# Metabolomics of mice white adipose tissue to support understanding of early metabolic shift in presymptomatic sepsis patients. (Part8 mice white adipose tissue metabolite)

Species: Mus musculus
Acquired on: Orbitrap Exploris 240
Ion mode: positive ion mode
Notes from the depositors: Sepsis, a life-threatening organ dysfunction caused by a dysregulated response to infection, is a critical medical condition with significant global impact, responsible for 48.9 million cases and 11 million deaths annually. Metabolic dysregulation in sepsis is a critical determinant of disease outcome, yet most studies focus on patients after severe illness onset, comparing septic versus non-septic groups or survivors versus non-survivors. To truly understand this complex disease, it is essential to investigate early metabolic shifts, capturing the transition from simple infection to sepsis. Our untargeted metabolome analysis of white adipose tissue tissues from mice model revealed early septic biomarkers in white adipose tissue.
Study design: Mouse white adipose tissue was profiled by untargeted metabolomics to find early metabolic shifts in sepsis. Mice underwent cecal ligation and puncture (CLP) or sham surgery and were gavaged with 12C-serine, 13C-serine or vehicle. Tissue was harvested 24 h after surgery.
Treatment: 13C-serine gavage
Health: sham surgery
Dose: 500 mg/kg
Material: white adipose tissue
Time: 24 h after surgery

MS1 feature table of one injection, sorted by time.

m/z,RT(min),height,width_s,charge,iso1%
115.075,7.75,2.4e5,8,-,-
97.101,7.76,4.2e5,3,-,-
151.148,7.76,3.5e5,4,-,-
203.086,7.76,3.4e5,19,-,-
210.185,7.76,3.3e5,3,-,-
133.101,7.76,3.1e5,3,-,-
121.101,7.76,2.5e5,15,-,-
149.060,7.76,2.4e5,5,-,-
85.065,7.76,2.3e5,17,-,-
119.086,7.76,2.2e5,8,-,-
241.178,7.79,5.6e5,3,-,-
255.159,7.79,4.7e5,5,-,-
127.112,7.79,3.4e5,4,-,-
123.080,7.79,2.7e5,24,-,-
195.138,7.80,4.3e5,6,-,-
617.356,7.80,4.1e5,4,-,-
217.143,7.80,2.7e5,4,-,-
255.196,7.80,2.4e5,3,-,-
259.130,7.82,5.4e5,3,-,-
191.164,7.82,4.9e5,3,-,-
175.112,7.82,4.8e5,3,-,-
183.138,7.83,3.0e5,12,-,-
217.122,7.83,2.7e5,4,-,-
365.303,7.83,1.4e5,5,-,-
240.196,7.84,5.1e5,3,-,-
215.164,7.84,4.6e5,5,-,-
201.149,7.84,4.1e5,3,-,-
966.243,7.84,1.8e5,4,-,-
186.149,7.84,1.5e5,59,-,-
237.147,7.85,4.0e5,6,-,-
137.132,7.85,2.9e5,3,-,-
442.337,7.85,2.8e5,5,-,-
100.076,7.85,2.8e5,6,-,-
153.127,7.85,1.5e5,8,-,-
236.907,7.86,3.4e5,85,-,-
102.091,7.86,3.3e5,5,-,-
382.837,7.86,2.5e5,82,-,-
99.044,7.86,1.8e5,4,-,-
281.174,7.86,1.8e5,5,-,-
226.952,7.86,1.5e5,57,-,-
